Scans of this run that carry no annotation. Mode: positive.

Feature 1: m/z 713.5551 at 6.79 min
mz | Abund
:--- | :---
81.0268 | 3
108.0821 | 8
117.0859 | 10
166.1245 | 5
175.1314 | 11
227.2070 | 4
233.1742 | 3
239.2359 | 3
244.1737 | 4
261.1241 | 4
291.2100 | 4
309.2320 | 4
313.1913 | 3
330.2248 | 5
356.9107 | 4
381.3291 | 4
414.2523 | 3
426.2759 | 4
463.3622 | 3
612.0327 | 3
621.4184 | 5
679.4343 | 3
697.5420 | 4
710.4754 | 11
711.4766 | 5
711.5823 | 13
711.8004 | 9
713.5531 | 100

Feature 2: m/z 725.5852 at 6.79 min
mz | Abund
:--- | :---
117.0866 | 4
137.0996 | 3
175.1363 | 3
204.1546 | 4
233.1749 | 3
234.1809 | 3
241.1154 | 3
281.9061 | 3
309.2729 | 3
335.2919 | 3
400.0318 | 3
439.1898 | 3
495.2624 | 5
496.2712 | 3
551.3542 | 4
552.3434 | 4
607.4034 | 8
608.3914 | 7
608.4236 | 5
657.0542 | 3
663.3173 | 3
663.4503 | 12
664.4564 | 11
681.9960 | 3
685.3671 | 3
721.5085 | 3
723.5806 | 8
725.5889 | 100

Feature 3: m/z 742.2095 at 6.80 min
mz | Abund
:--- | :---
99.0768 | 20
101.0923 | 14
108.0808 | 37
115.0701 | 19
116.0747 | 10
117.0874 | 75
118.0908 | 21
137.1022 | 36
157.1227 | 15
166.1203 | 29
175.1309 | 100
176.1248 | 13
195.1472 | 37
233.1736 | 43
234.1766 | 11
262.1972 | 29
289.2014 | 23
291.2143 | 18
309.2892 | 19
328.2524 | 11
349.2572 | 15
395.3121 | 13
407.3065 | 21
465.3372 | 11
541.3824 | 18
599.4192 | 11
739.5660 | 13
740.4943 | 15

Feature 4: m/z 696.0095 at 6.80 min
mz | Abund
:--- | :---
81.0240 | 39
87.0372 | 32
99.0751 | 29
117.0859 | 100
137.0998 | 32
175.1288 | 33
186.1193 | 52
214.1418 | 24
215.1493 | 95
227.1923 | 25
233.1772 | 33
244.1642 | 36
247.8383 | 23
251.1857 | 24
273.1817 | 29
291.2120 | 27
302.7273 | 26
331.2164 | 23
351.2181 | 29
409.2686 | 23
447.2924 | 39
467.3059 | 61
563.3828 | 33
564.3823 | 30
679.4423 | 29
693.4667 | 24
693.5663 | 45
696.0093 | 86

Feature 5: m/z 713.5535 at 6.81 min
mz | Abund
:--- | :---
87.0374 | 7
117.0899 | 7
166.1256 | 6
169.1236 | 4
175.1242 | 6
177.1194 | 4
186.1221 | 11
195.8009 | 6
215.1599 | 4
224.1651 | 4
235.1613 | 7
244.1620 | 4
247.8271 | 4
254.1711 | 5
273.1866 | 4
291.2234 | 5
321.2653 | 4
367.1718 | 4
369.1911 | 4
389.2484 | 4
621.4098 | 7
621.4566 | 4
679.4568 | 4
710.6046 | 4
710.8102 | 9
711.1627 | 4
711.5709 | 17
713.5533 | 100

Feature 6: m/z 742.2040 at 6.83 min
mz | Abund
:--- | :---
77.0541 | 9
87.0380 | 29
101.0967 | 10
108.0815 | 30
115.0706 | 35
117.0859 | 100
118.0885 | 11
137.1029 | 40
157.1186 | 15
175.1295 | 76
176.1297 | 14
176.1541 | 7
195.1483 | 16
203.1428 | 7
204.1552 | 22
215.1652 | 11
233.1738 | 41
234.1903 | 9
291.2149 | 23
293.2243 | 7
337.1096 | 8
349.2454 | 10
425.3022 | 13
426.2932 | 9
465.3430 | 7
523.9934 | 7
715.5154 | 8
740.5888 | 13

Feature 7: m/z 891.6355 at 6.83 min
mz | Abund
:--- | :---
81.0245 | 14
101.0890 | 14
117.0844 | 29
118.0932 | 16
175.1314 | 26
239.0949 | 20
243.1563 | 21
244.1679 | 37
255.1451 | 16
299.0616 | 21
302.2038 | 20
331.2233 | 20
355.0662 | 100
356.0701 | 60
359.0257 | 20
360.2482 | 19
371.0961 | 37
372.0973 | 24
389.2675 | 18
429.0849 | 21
445.2779 | 16
446.1222 | 28
447.3047 | 16
505.3354 | 16
621.4158 | 16
887.5996 | 42
888.1006 | 36
888.6132 | 35

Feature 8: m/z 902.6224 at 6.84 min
mz | Abund
:--- | :---
87.0386 | 4
117.0743 | 4
157.1025 | 4
157.1207 | 13
214.1512 | 5
223.0642 | 4
237.1165 | 5
243.1768 | 5
283.2608 | 4
356.0690 | 4
360.2394 | 6
371.0199 | 5
447.3075 | 4
459.2636 | 4
487.3253 | 4
536.8497 | 5
601.3802 | 4
657.3507 | 4
690.0264 | 4
708.5408 | 6
737.5170 | 8
749.0641 | 4
824.5709 | 4
852.6038 | 4
899.1232 | 8
900.1515 | 10
900.6546 | 18
902.6235 | 100

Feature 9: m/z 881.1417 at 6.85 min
mz | Abund
:--- | :---
99.0762 | 14
101.0917 | 28
108.0824 | 36
115.0714 | 43
117.0865 | 47
137.1022 | 39
157.1204 | 38
159.1343 | 11
166.1258 | 54
175.1311 | 57
195.1481 | 24
204.1512 | 49
215.1632 | 12
217.0973 | 9
217.1714 | 9
224.1618 | 13
233.1723 | 100
234.1727 | 9
262.1929 | 39
291.2156 | 42
291.7138 | 9
309.2261 | 11
320.2350 | 15
349.2606 | 20
378.2755 | 13
425.3104 | 11
599.4404 | 11
831.5925 | 10

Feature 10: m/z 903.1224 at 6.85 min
mz | Abund
:--- | :---
115.0682 | 3
135.1016 | 4
175.1321 | 4
188.0865 | 4
223.1670 | 3
233.1726 | 7
272.1790 | 4
273.1812 | 6
281.2073 | 4
331.2276 | 6
447.2915 | 7
497.7492 | 5
534.3273 | 4
542.3811 | 5
563.3727 | 4
621.4188 | 4
737.5074 | 4
853.2590 | 3
862.0485 | 3
866.0802 | 4
899.6121 | 6
900.1517 | 9
900.6514 | 15
900.7131 | 6
901.1523 | 9
901.3280 | 4
901.6164 | 52
903.1292 | 100

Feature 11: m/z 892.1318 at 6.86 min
mz | Abund
:--- | :---
101.0926 | 46
117.0861 | 80
175.1287 | 99
185.1136 | 24
186.1225 | 48
215.1414 | 53
233.1698 | 30
243.1592 | 24
244.1643 | 45
273.1852 | 81
302.2052 | 38
331.2258 | 27
337.1093 | 23
360.2440 | 30
387.2322 | 36
389.2445 | 22
389.2779 | 22
447.2966 | 57
503.3249 | 53
505.3374 | 26
563.3783 | 32
619.4048 | 22
621.4206 | 62
679.4623 | 77
737.4985 | 40
795.5611 | 42
888.1028 | 100
888.5986 | 50

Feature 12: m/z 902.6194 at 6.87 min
mz | Abund
:--- | :---
115.0702 | 2
157.1189 | 3
186.1288 | 3
193.1125 | 2
203.0913 | 2
215.1460 | 2
249.0641 | 3
291.2233 | 2
309.2751 | 2
319.1789 | 4
369.2481 | 2
390.8542 | 3
447.2947 | 4
503.3157 | 3
563.3951 | 3
605.8583 | 2
621.4206 | 4
725.5809 | 2
737.5206 | 2
796.5656 | 2
853.5789 | 2
897.4836 | 3
898.7221 | 3
899.1290 | 2
899.6372 | 4
900.1524 | 8
900.6462 | 14
902.6229 | 100

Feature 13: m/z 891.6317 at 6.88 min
mz | Abund
:--- | :---
101.0921 | 22
117.0855 | 56
157.1191 | 22
175.1314 | 79
186.1225 | 58
214.1393 | 26
215.1427 | 73
233.1746 | 29
244.1647 | 92
273.1869 | 100
302.2101 | 66
330.2219 | 28
331.2320 | 43
360.2529 | 56
389.2582 | 32
447.2929 | 71
505.3333 | 27
563.3831 | 39
619.3962 | 26
621.4148 | 48
679.4583 | 42
737.4901 | 34
738.5164 | 29
795.5484 | 32
853.5871 | 30
887.6010 | 54
888.1080 | 64
888.6209 | 28

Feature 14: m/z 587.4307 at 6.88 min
mz | Abund
:--- | :---
87.0393 | 16
99.0744 | 43
108.0816 | 72
115.0714 | 44
117.0864 | 100
137.1044 | 90
141.0898 | 7
166.1273 | 24
166.1469 | 10
173.1130 | 17
175.1310 | 69
191.1627 | 9
204.1436 | 7
224.1542 | 7
233.1729 | 15
271.1902 | 7
291.2067 | 19
309.2401 | 11
331.9443 | 7
347.2345 | 7
349.2538 | 9
425.3042 | 12
455.9707 | 10
483.3542 | 8
496.0134 | 9
549.4977 | 7
558.0082 | 20
585.2974 | 8

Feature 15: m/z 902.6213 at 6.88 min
mz | Abund
:--- | :---
157.1189 | 4
175.1251 | 3
186.1234 | 4
215.1437 | 7
235.1633 | 3
244.1681 | 3
331.2398 | 2
389.2516 | 2
445.2682 | 2
447.3069 | 3
487.3299 | 3
505.3358 | 3
563.3730 | 5
621.4194 | 5
622.4210 | 2
642.4950 | 2
679.4890 | 2
680.4642 | 3
737.5090 | 3
793.5359 | 3
796.5674 | 3
891.6173 | 2
892.1445 | 2
899.6296 | 3
900.1469 | 16
900.6436 | 13
901.1057 | 3
902.6208 | 100

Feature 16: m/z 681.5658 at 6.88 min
mz | Abund
:--- | :---
99.0740 | 3
108.0791 | 9
115.0694 | 2
117.0861 | 16
137.1040 | 4
157.1190 | 2
166.1274 | 2
175.1300 | 14
204.1500 | 2
233.1756 | 5
234.1783 | 2
291.2144 | 3
337.1043 | 48
338.1109 | 11
339.1139 | 2
365.1354 | 100
366.1383 | 24
367.1435 | 4
679.5581 | 2
681.5640 | 31

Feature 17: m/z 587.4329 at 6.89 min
mz | Abund
:--- | :---
87.0395 | 10
99.0749 | 16
101.0906 | 5
108.0812 | 81
115.0693 | 9
117.0872 | 100
125.0723 | 6
135.0963 | 7
137.1015 | 26
141.1196 | 7
157.1185 | 16
166.1241 | 16
175.1309 | 44
176.1354 | 12
194.1048 | 5
204.1465 | 8
224.1694 | 9
233.1694 | 35
234.1767 | 9
251.1855 | 8
291.2136 | 11
320.7346 | 9
349.2676 | 8
367.2672 | 15
425.3115 | 13
483.3586 | 8
541.4005 | 6
558.0177 | 18

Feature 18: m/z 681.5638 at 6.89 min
mz | Abund
:--- | :---
87.0393 | 3
99.0758 | 3
108.0807 | 4
115.0695 | 4
117.0871 | 13
118.0932 | 2
166.1221 | 3
175.1317 | 4
233.1732 | 10
337.1023 | 56
338.1077 | 10
365.1353 | 100
366.1403 | 20
367.1467 | 2
679.4551 | 3
681.5685 | 27

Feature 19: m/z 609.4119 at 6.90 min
mz | Abund
:--- | :---
117.0887 | 15
137.1064 | 10
150.1857 | 10
163.9139 | 12
166.1221 | 13
175.0712 | 17
175.1331 | 12
193.7706 | 27
197.1053 | 8
203.0899 | 13
204.0843 | 12
206.0828 | 8
251.0538 | 14
261.1499 | 9
262.1984 | 9
290.1536 | 23
291.1602 | 10
295.0435 | 8
325.3248 | 13
349.2596 | 8
425.3108 | 8
473.7883 | 9
604.4615 | 11
606.5085 | 16
606.6693 | 9
607.4958 | 11
607.5833 | 11
609.4115 | 100

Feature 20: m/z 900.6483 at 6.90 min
mz | Abund
:--- | :---
87.0387 | 12
157.1142 | 21
175.1309 | 18
177.1140 | 12
186.1278 | 31
195.1467 | 22
215.1384 | 17
248.8319 | 12
272.1681 | 12
273.1886 | 12
291.2160 | 14
331.2325 | 21
331.7244 | 15
337.0955 | 17
445.0887 | 14
447.2920 | 13
487.3250 | 21
505.3376 | 17
563.3763 | 43
621.4393 | 14
677.4580 | 12
737.5015 | 13
738.5070 | 26
853.5803 | 20
897.6641 | 15
898.6508 | 16
899.1266 | 16
900.6445 | 100

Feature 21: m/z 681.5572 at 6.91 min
mz | Abund
:--- | :---
99.0789 | 2
101.0993 | 2
108.0813 | 4
115.0693 | 6
117.0867 | 12
137.1064 | 4
166.1259 | 6
175.1306 | 12
195.1495 | 3
204.1516 | 3
233.1743 | 9
337.1034 | 48
338.1096 | 7
365.1354 | 100
366.1410 | 18
367.1443 | 3
465.3438 | 2
681.5642 | 33

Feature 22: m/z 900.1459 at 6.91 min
mz | Abund
:--- | :---
81.0263 | 29
87.0387 | 19
99.0673 | 17
117.0542 | 17
117.0888 | 35
128.0984 | 20
175.1289 | 23
177.1171 | 16
215.1582 | 17
302.2036 | 54
322.2192 | 16
331.7311 | 17
389.2512 | 24
390.2699 | 20
447.3014 | 38
466.3961 | 18
505.3449 | 18
563.3685 | 33
601.9462 | 16
679.4658 | 25
680.4713 | 30
737.4990 | 48
795.5520 | 29
828.9435 | 17
854.5897 | 16
897.6682 | 28
897.7861 | 20
900.1459 | 100

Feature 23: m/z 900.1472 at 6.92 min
mz | Abund
:--- | :---
87.0367 | 20
101.0906 | 25
117.0871 | 15
157.1002 | 17
175.1298 | 41
177.1177 | 12
195.1473 | 16
215.1416 | 17
233.1679 | 15
269.2383 | 12
273.1821 | 19
281.1716 | 13
283.2665 | 13
291.2184 | 15
337.0973 | 13
389.2527 | 19
447.2925 | 23
505.3266 | 32
532.9173 | 13
563.3691 | 14
564.3887 | 16
621.4241 | 13
679.4677 | 12
737.5038 | 14
738.5093 | 18
795.5309 | 14
891.6216 | 14
900.1491 | 100

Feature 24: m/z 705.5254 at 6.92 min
mz | Abund
:--- | :---
99.0738 | 6
115.0728 | 6
115.1030 | 4
117.0878 | 20
173.1474 | 7
175.0883 | 4
175.1293 | 12
197.0782 | 3
213.1186 | 3
281.2400 | 3
283.2704 | 8
320.1750 | 3
320.6746 | 4
365.1354 | 100
366.1409 | 14
407.3475 | 4
425.3061 | 4
441.0050 | 3
465.3434 | 4
503.1099 | 4
574.8894 | 3
621.4043 | 5
652.3798 | 3
663.0683 | 3
672.5333 | 3
679.4704 | 3
698.9578 | 3
702.0796 | 3

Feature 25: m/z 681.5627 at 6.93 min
mz | Abund
:--- | :---
99.0774 | 3
108.0806 | 3
115.0696 | 3
117.0861 | 11
166.1274 | 2
175.1317 | 6
224.1674 | 3
233.1715 | 4
337.1013 | 46
338.1095 | 10
349.2634 | 3
365.1351 | 100
366.1409 | 26
679.5579 | 2
681.5634 | 35

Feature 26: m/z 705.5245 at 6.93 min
mz | Abund
:--- | :---
99.0758 | 9
108.0820 | 16
115.0718 | 5
115.1065 | 22
117.0861 | 37
118.0905 | 5
157.1157 | 4
166.1311 | 4
173.1081 | 5
173.1536 | 10
175.1303 | 18
176.1296 | 6
213.1601 | 4
217.1806 | 4
227.2004 | 7
233.1721 | 20
238.1392 | 4
283.2589 | 10
309.2756 | 5
332.2330 | 5
365.1348 | 100
366.1387 | 25
371.2600 | 4
425.3029 | 5
429.3007 | 4
475.2856 | 4
521.4059 | 5
560.3926 | 4

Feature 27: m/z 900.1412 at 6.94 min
mz | Abund
:--- | :---
87.0417 | 13
99.0729 | 15
115.0751 | 26
157.1172 | 15
175.1248 | 20
177.1164 | 26
186.1257 | 37
215.1430 | 37
233.1713 | 20
264.1808 | 17
339.1901 | 14
381.2679 | 13
418.2911 | 14
447.2940 | 15
505.3407 | 18
523.3779 | 13
563.3757 | 27
621.0592 | 13
679.4535 | 32
737.4971 | 23
795.5419 | 20
796.5474 | 22
853.5820 | 24
892.1395 | 21
894.6206 | 18
897.6145 | 16
897.7468 | 15
900.1484 | 100

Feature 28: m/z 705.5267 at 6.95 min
mz | Abund
:--- | :---
87.0376 | 9
99.0743 | 12
101.0905 | 7
115.0701 | 3
115.1085 | 19
117.0860 | 37
118.0883 | 6
157.1150 | 5
173.1138 | 4
173.1559 | 14
175.1286 | 20
215.1471 | 3
217.1803 | 3
227.1963 | 4
229.1390 | 3
232.1871 | 3
233.1693 | 16
273.1879 | 5
283.2618 | 9
291.2222 | 12
291.7227 | 6
309.2824 | 4
365.1375 | 100
366.1351 | 15
367.1432 | 5
383.3892 | 4
425.3039 | 4
541.4109 | 3

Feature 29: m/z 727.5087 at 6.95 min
mz | Abund
:--- | :---
108.0785 | 10
174.1243 | 5
175.0976 | 6
263.1266 | 6
279.1079 | 6
291.2116 | 15
307.2578 | 6
309.2790 | 23
310.2776 | 6
327.0942 | 8
337.1193 | 10
388.1828 | 6
487.3196 | 8
608.3942 | 9
618.3083 | 6
624.4791 | 6
664.4806 | 10
665.4506 | 7
678.4530 | 6
685.4250 | 7
685.4817 | 6
721.7996 | 6
724.5810 | 6
724.8218 | 6
725.5082 | 7
725.5956 | 60
725.8423 | 8
727.5063 | 100

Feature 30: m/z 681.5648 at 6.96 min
mz | Abund
:--- | :---
108.0808 | 4
115.0744 | 5
117.0851 | 5
137.1025 | 4
157.1167 | 2
166.1251 | 4
175.1295 | 5
233.1744 | 3
337.1032 | 44
338.1087 | 11
365.1353 | 100
366.1381 | 25
367.1463 | 5
513.2549 | 6
569.3220 | 5
625.3812 | 7
626.3851 | 2
679.5302 | 2
681.5645 | 33

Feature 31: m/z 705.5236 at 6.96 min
mz | Abund
:--- | :---
87.0407 | 7
101.0715 | 4
101.0883 | 9
115.0692 | 15
115.1071 | 23
117.0880 | 37
137.1042 | 6
151.1076 | 4
156.9901 | 4
157.1211 | 9
166.1218 | 4
173.1185 | 6
173.1543 | 22
175.1315 | 30
176.1325 | 4
194.1052 | 6
203.1538 | 5
204.1615 | 6
233.1760 | 20
261.1343 | 9
283.2639 | 11
289.2385 | 4
291.2119 | 16
349.2568 | 8
365.1374 | 100
366.1370 | 26
525.3421 | 5
542.3979 | 4

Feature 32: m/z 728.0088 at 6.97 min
mz | Abund
:--- | :---
115.1101 | 8
124.0760 | 9
139.1462 | 8
159.1337 | 7
163.0735 | 9
173.1494 | 14
194.9951 | 12
233.1888 | 8
278.0583 | 9
290.1571 | 8
308.2610 | 14
309.2814 | 38
310.2870 | 22
331.2060 | 7
397.3869 | 8
447.2980 | 11
552.3277 | 10
647.7311 | 10
651.9112 | 10
665.4709 | 25
685.4514 | 16
724.8103 | 14
725.1460 | 14
725.4908 | 14
725.5303 | 25
725.5924 | 74
725.8240 | 17
728.0140 | 100

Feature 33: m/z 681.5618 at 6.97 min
mz | Abund
:--- | :---
99.0759 | 2
108.0807 | 5
117.0862 | 8
175.1311 | 3
233.1718 | 4
337.1033 | 61
338.1068 | 10
365.1352 | 100
366.1380 | 22
367.1386 | 4
401.1316 | 2
569.3185 | 2
625.3819 | 3
679.5385 | 3
681.5595 | 26

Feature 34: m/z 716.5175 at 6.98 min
mz | Abund
:--- | :---
81.0250 | 20
115.0742 | 14
115.1077 | 60
117.0856 | 14
157.1292 | 14
173.1526 | 100
175.1298 | 42
185.1355 | 32
214.1514 | 40
231.1875 | 12
243.1749 | 14
244.1899 | 14
247.8298 | 10
272.2032 | 15
283.2635 | 12
290.2305 | 11
294.8228 | 10
300.6799 | 15
301.2130 | 18
330.2410 | 15
331.2367 | 11
350.2247 | 13
357.7876 | 10
365.1357 | 12
408.7594 | 19
409.2639 | 11
525.3472 | 16
714.5757 | 11

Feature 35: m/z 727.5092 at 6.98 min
mz | Abund
:--- | :---
115.1076 | 13
117.0854 | 9
118.0976 | 6
127.1420 | 6
176.0956 | 6
185.1303 | 6
214.1508 | 6
243.1701 | 6
273.2021 | 8
309.2763 | 9
337.1071 | 8
342.9849 | 9
545.3491 | 6
559.3721 | 7
570.8647 | 7
608.3969 | 7
664.4555 | 10
680.0728 | 6
685.4594 | 8
686.4299 | 7
687.0359 | 6
720.9145 | 6
721.8157 | 6
725.0689 | 7
725.1559 | 11
725.5061 | 29
725.5894 | 94
727.5088 | 100

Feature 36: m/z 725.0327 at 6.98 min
mz | Abund
:--- | :---
142.1170 | 15
204.1529 | 17
206.1368 | 28
213.1040 | 18
214.1549 | 17
215.1500 | 25
243.1776 | 18
247.1790 | 17
301.7166 | 18
309.2775 | 18
357.2129 | 22
438.2909 | 16
439.1990 | 27
443.7517 | 32
495.2617 | 21
551.3368 | 26
552.3278 | 17
559.4260 | 15
607.3864 | 35
608.4016 | 27
609.4008 | 18
655.3627 | 17
663.4608 | 100
664.4680 | 38
665.4584 | 23
677.4495 | 15
722.4830 | 18
723.1747 | 15

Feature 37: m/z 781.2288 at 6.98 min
mz | Abund
:--- | :---
87.0387 | 18
99.0779 | 12
101.0894 | 18
108.0776 | 28
111.0628 | 8
115.0452 | 8
115.0706 | 29
117.0863 | 100
118.0903 | 28
133.0860 | 11
157.1148 | 19
159.1362 | 15
166.1252 | 19
175.1308 | 88
176.1338 | 11
224.1675 | 13
233.1735 | 23
291.2149 | 12
303.1137 | 10
314.2374 | 8
349.2579 | 18
367.2649 | 9
467.2898 | 8
483.3513 | 10
484.8169 | 8
497.3755 | 11
679.5138 | 8
779.5652 | 8

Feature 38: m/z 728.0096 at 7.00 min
mz | Abund
:--- | :---
117.0912 | 6
137.0960 | 8
159.1222 | 6
240.0956 | 9
243.1177 | 6
263.1254 | 10
267.1754 | 6
268.2635 | 6
283.2555 | 7
309.2683 | 16
311.2965 | 6
351.2192 | 8
355.0767 | 6
429.3048 | 8
439.2948 | 6
447.2932 | 7
516.8474 | 6
610.3856 | 6
664.4684 | 11
717.6601 | 8
725.0375 | 7
725.1494 | 11
725.1810 | 11
725.5300 | 27
725.5859 | 75
725.8278 | 22
726.1669 | 22
728.0063 | 100

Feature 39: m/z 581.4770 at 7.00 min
mz | Abund
:--- | :---
86.1002 | 11
108.0846 | 9
125.0909 | 7
267.0220 | 8
279.2352 | 9
296.9464 | 7
299.2409 | 8
300.2518 | 7
324.2912 | 10
333.0750 | 7
337.3185 | 7
395.3679 | 9
411.3596 | 64
412.3705 | 9
422.4261 | 7
427.3755 | 8
451.2934 | 7
466.3764 | 8
508.3211 | 7
558.0172 | 8
561.4727 | 9
562.4550 | 7
578.6583 | 7
579.3650 | 8
579.4871 | 13
579.5750 | 13
579.6644 | 11
581.4807 | 100

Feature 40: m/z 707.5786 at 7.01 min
mz | Abund
:--- | :---
87.0382 | 11
99.0781 | 9
101.0896 | 6
108.0805 | 15
115.0721 | 8
115.1069 | 14
117.0873 | 45
117.1417 | 6
118.0871 | 9
173.1522 | 9
175.1317 | 14
231.1970 | 7
233.1742 | 10
243.0967 | 4
244.1584 | 4
254.0434 | 4
264.1346 | 4
290.2247 | 4
291.2166 | 7
309.2766 | 6
349.2557 | 5
365.1357 | 100
366.1352 | 36
464.9854 | 5
525.8472 | 5
677.4446 | 6
704.9387 | 5
707.5814 | 68

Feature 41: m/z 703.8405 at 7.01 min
mz | Abund
:--- | :---
99.0727 | 7
99.0900 | 5
108.0805 | 23
115.0700 | 22
115.1053 | 21
117.0865 | 31
137.1048 | 11
141.0570 | 9
159.1342 | 12
173.1488 | 18
175.1296 | 21
176.1407 | 6
214.1205 | 5
231.1915 | 6
233.1758 | 31
247.8282 | 5
283.2635 | 13
284.2554 | 6
309.2776 | 12
310.8537 | 5
365.1312 | 100
366.1383 | 16
465.3513 | 5
466.6534 | 6
496.3263 | 6
666.9143 | 6
677.4630 | 5
700.5609 | 7

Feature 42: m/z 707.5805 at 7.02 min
mz | Abund
:--- | :---
97.0645 | 5
99.0738 | 7
101.0892 | 5
108.0827 | 8
115.0733 | 9
115.1049 | 13
116.0694 | 5
117.0869 | 11
137.1044 | 8
157.1183 | 8
160.1328 | 4
173.1525 | 20
174.1390 | 4
175.1296 | 14
232.1109 | 4
233.1756 | 20
272.1871 | 5
273.1828 | 5
309.2339 | 4
309.2771 | 4
332.2650 | 4
347.2677 | 4
348.2470 | 5
349.2422 | 4
365.1349 | 88
366.1387 | 16
525.3580 | 4
707.5808 | 100

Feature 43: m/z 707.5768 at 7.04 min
mz | Abund
:--- | :---
87.0385 | 3
108.0812 | 7
115.0707 | 9
115.1076 | 13
117.0878 | 17
135.0998 | 4
148.0395 | 2
166.1260 | 3
173.1520 | 11
174.1383 | 4
175.1303 | 14
213.1465 | 2
224.1686 | 3
233.1712 | 7
234.8326 | 2
262.1973 | 3
269.1889 | 3
283.2664 | 4
291.2222 | 7
310.2911 | 3
331.2254 | 3
345.9113 | 2
365.1357 | 100
366.1406 | 17
367.1454 | 5
407.2924 | 3
705.4727 | 4
707.5804 | 84

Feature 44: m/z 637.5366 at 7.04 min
mz | Abund
:--- | :---
113.0582 | 7
119.0847 | 8
176.1432 | 8
185.1158 | 10
214.1525 | 9
221.1557 | 10
233.1083 | 8
238.9692 | 10
244.8837 | 9
261.1321 | 9
288.8646 | 9
301.2177 | 9
307.1227 | 9
319.2645 | 7
319.3035 | 8
325.1967 | 7
336.2993 | 9
337.1236 | 9
338.2798 | 7
349.1421 | 11
360.7114 | 10
490.2967 | 12
576.8784 | 8
611.0503 | 8
634.7490 | 8
635.3825 | 12
635.5185 | 8
637.5330 | 100

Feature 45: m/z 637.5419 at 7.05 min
mz | Abund
:--- | :---
81.0660 | 5
119.0770 | 5
215.1427 | 8
284.2678 | 6
287.8608 | 5
322.1523 | 5
325.1978 | 10
329.1633 | 5
329.2217 | 5
334.9389 | 5
337.1043 | 12
347.0154 | 6
363.1709 | 5
365.1424 | 6
417.0372 | 5
423.3603 | 9
489.9846 | 6
507.9788 | 5
510.3835 | 5
521.0165 | 5
542.8358 | 9
564.9249 | 5
573.8177 | 6
603.9059 | 6
616.5484 | 5
634.3948 | 5
635.5391 | 10
637.5407 | 100

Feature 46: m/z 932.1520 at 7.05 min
mz | Abund
:--- | :---
159.1337 | 5
185.1153 | 10
203.0954 | 5
233.1715 | 9
360.7464 | 5
390.2563 | 6
446.2841 | 5
453.2817 | 5
462.2493 | 6
468.3160 | 6
505.3358 | 7
521.4559 | 6
563.3807 | 6
581.0287 | 5
679.4565 | 5
725.7411 | 5
843.9317 | 6
875.0505 | 6
880.9680 | 6
893.4223 | 5
924.5485 | 5
925.5352 | 5
929.1639 | 17
929.6711 | 11
930.1492 | 5
930.2375 | 6
930.6359 | 46
932.1505 | 100

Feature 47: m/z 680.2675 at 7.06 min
mz | Abund
:--- | :---
117.0891 | 3
283.2576 | 3
337.1057 | 49
338.1056 | 6
365.1355 | 100
366.1406 | 23
367.1458 | 5

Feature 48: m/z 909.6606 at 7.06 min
mz | Abund
:--- | :---
87.0396 | 12
99.0768 | 22
101.0921 | 29
108.0797 | 24
115.0684 | 41
117.0865 | 71
118.0879 | 12
137.1040 | 61
157.1166 | 24
159.1363 | 15
166.1258 | 35
175.1291 | 77
176.1349 | 16
186.1221 | 19
195.1471 | 14
200.1187 | 15
204.1505 | 23
224.1685 | 35
233.1752 | 100
262.2019 | 20
291.2162 | 47
349.2622 | 11
367.2702 | 13
387.2797 | 11
407.2969 | 12
425.3049 | 13
599.4363 | 11
715.5309 | 11

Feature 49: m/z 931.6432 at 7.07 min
mz | Abund
:--- | :---
87.0374 | 3
99.0761 | 3
115.1066 | 2
157.1028 | 4
157.1187 | 4
166.1277 | 2
175.1302 | 5
215.1422 | 4
256.1927 | 3
273.1849 | 2
302.2071 | 4
360.2897 | 3
365.7450 | 3
368.9501 | 2
621.4193 | 5
623.4422 | 3
644.9547 | 3
691.1635 | 3
735.4939 | 4
737.5038 | 4
795.5243 | 4
864.7632 | 3
868.4874 | 2
929.0618 | 3
929.1644 | 13
929.6601 | 10
930.1367 | 5
931.6448 | 100

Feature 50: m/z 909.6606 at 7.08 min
mz | Abund
:--- | :---
87.0382 | 14
99.0766 | 18
101.0890 | 20
108.0805 | 27
117.0859 | 62
137.1002 | 22
157.1202 | 26
159.1379 | 9
166.1278 | 12
173.1150 | 13
175.1302 | 72
195.1448 | 12
204.1498 | 20
215.1606 | 10
217.1815 | 10
224.1685 | 15
233.1735 | 100
262.1922 | 29
263.1935 | 9
291.2183 | 44
291.7183 | 16
292.2186 | 13
309.2210 | 15
320.2390 | 18
349.2581 | 28
349.7010 | 13
407.2986 | 24
773.5698 | 11

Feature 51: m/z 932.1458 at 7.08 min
mz | Abund
:--- | :---
115.0716 | 4
117.0882 | 3
175.1307 | 4
186.1211 | 7
214.1360 | 3
233.1810 | 2
244.1662 | 4
273.1877 | 2
309.2884 | 3
331.2182 | 2
332.7350 | 3
337.1179 | 2
389.2546 | 4
485.3506 | 3
505.3284 | 4
561.3641 | 3
563.3752 | 5
621.4268 | 4
680.4732 | 3
737.5031 | 3
795.5291 | 4
796.5442 | 4
929.1668 | 7
929.5828 | 3
929.6679 | 14
930.0952 | 3
930.1674 | 11
932.1433 | 100

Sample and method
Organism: Homo sapiens
Acquired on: maXis
Run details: clinical group: healthy; material: skin
Project: DrugMetabolism
MassIVE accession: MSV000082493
